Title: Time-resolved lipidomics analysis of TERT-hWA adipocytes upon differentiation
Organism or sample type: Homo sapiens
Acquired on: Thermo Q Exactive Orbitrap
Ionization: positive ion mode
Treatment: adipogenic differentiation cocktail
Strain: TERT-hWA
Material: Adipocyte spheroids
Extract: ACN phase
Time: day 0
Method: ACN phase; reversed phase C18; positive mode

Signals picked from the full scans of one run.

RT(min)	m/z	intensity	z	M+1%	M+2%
17.62	328.3214	4.4e4	-	-	-
17.62	601.4720	4.2e4	-	-	-
17.62	448.3508	4.0e4	-	-	-
17.62	441.2106	3.8e4	-	-	-
17.66	393.2880	6.2e4	-	-	-
17.66	604.7907	4.7e4	-	-	-
17.71	479.3940	4.4e4	-	-	-
17.71	439.8725	4.4e4	-	-	-
17.75	341.1945	4.2e4	-	-	-
17.75	284.1861	4.1e4	-	-	-
17.80	384.3475	4.1e4	-	-	-
17.80	279.1803	4.1e4	-	-	-
17.80	761.8248	3.6e4	-	-	-
17.84	309.2836	4.5e4	-	-	-
17.84	368.2921	3.7e4	-	-	-
17.89	283.1755	4.4e4	-	-	-
17.93	470.8127	4.9e4	-	-	-
17.93	289.1776	4.2e4	-	-	-
17.97	385.2928	4.5e4	-	-	-
17.97	322.2956	3.7e4	-	-	-
17.97	688.2003	3.7e4	-	-	-
18.02	544.8926	3.8e4	-	-	-
18.02	344.1856	3.8e4	-	-	-
18.06	348.2021	4.3e4	-	-	-
18.11	399.2002	5.1e4	-	-	-
18.11	265.1050	4.7e4	-	-	-
18.11	341.1944	4.6e4	-	-	-
18.15	310.2007	5.0e4	-	-	-
18.15	301.1631	4.8e4	-	-	-
18.15	495.8346	4.6e4	-	-	-
18.15	318.2279	4.5e4	-	-	-
18.15	300.1137	4.3e4	-	-	-
18.15	431.2376	4.1e4	-	-	-
18.20	357.2039	4.4e4	-	-	-
18.20	344.2068	3.7e4	-	-	-
18.20	432.9190	3.6e4	-	-	-
18.24	439.8724	4.6e4	-	-	-
18.24	321.2406	4.4e4	-	-	-
18.28	613.1836	4.4e4	-	-	-
18.28	328.3213	3.8e4	-	-	-
18.28	294.2643	3.4e4	-	-	-
18.33	322.2228	4.6e4	-	-	-
18.33	555.1769	4.0e4	-	-	-
18.37	350.2178	4.5e4	-	-	-
18.37	750.5595	4.4e4	-	-	-
18.37	336.2383	4.2e4	-	-	-
18.42	326.2543	5.0e4	-	-	-
18.42	381.3413	4.7e4	-	-	-
18.42	309.2837	4.4e4	-	-	-
18.42	321.2056	4.3e4	-	-	-
18.42	585.4773	4.1e4	-	-	-
18.46	828.8106	1.5e5	-	-	-
18.46	954.7568	4.9e4	-	-	-
18.46	368.2922	4.4e4	-	-	-
18.46	291.1936	4.2e4	-	-	-
18.51	628.1938	5.1e4	-	-	-
18.51	327.3819	5.1e4	-	-	-
18.51	276.1446	4.1e4	-	-	-
18.51	305.1722	3.9e4	-	-	-
18.55	455.3140	5.9e4	-	-	-
18.55	279.1209	4.7e4	-	-	-
18.55	288.2255	3.9e4	-	-	-
18.59	635.8802	5.6e4	-	-	-
18.59	448.3506	4.4e4	-	-	-
18.64	803.5443	5.5e4	-	-	-
18.64	271.2271	5.0e4	-	-	-
18.64	693.8372	4.7e4	-	-	-
18.64	665.4613	3.6e4	-	-	-
18.68	320.2435	5.1e4	-	-	-
18.68	318.1188	4.1e4	-	-	-
18.68	256.1547	4.0e4	-	-	-
18.68	426.8421	3.9e4	-	-	-
18.73	399.2001	4.7e4	-	-	-
18.73	341.2668	4.3e4	-	-	-
18.73	339.1784	4.2e4	-	-	-
18.73	279.1803	4.2e4	-	-	-
18.77	297.2792	4.1e4	-	-	-
18.77	604.7908	4.1e4	-	-	-
18.77	291.1935	4.0e4	-	-	-
18.82	499.9054	8.7e4	-	-	-
18.82	489.8765	4.6e4	-	-	-
18.82	367.2097	4.0e4	-	-	-
18.86	286.2743	4.7e4	-	-	-
18.86	315.1496	4.3e4	-	-	-
18.86	337.1625	4.2e4	-	-	-
18.91	253.1050	4.7e4	-	-	-
18.91	368.4255	4.7e4	-	-	-
18.91	463.1315	3.9e4	-	-	-
18.95	305.2521	5.6e4	-	-	-
18.95	563.8224	4.5e4	-	-	-
18.95	441.2106	4.0e4	-	-	-
19.00	273.1390	5.9e4	-	-	-
19.00	888.7658	4.3e4	-	-	-
19.00	330.2641	3.9e4	-	-	-
19.00	439.8724	3.9e4	-	-	-
19.04	538.1644	5.0e4	-	-	-
19.04	327.3818	5.0e4	-	-	-
19.04	343.1160	4.5e4	-	-	-
19.04	252.0506	4.5e4	-	-	-
19.04	464.2939	4.4e4	-	-	-
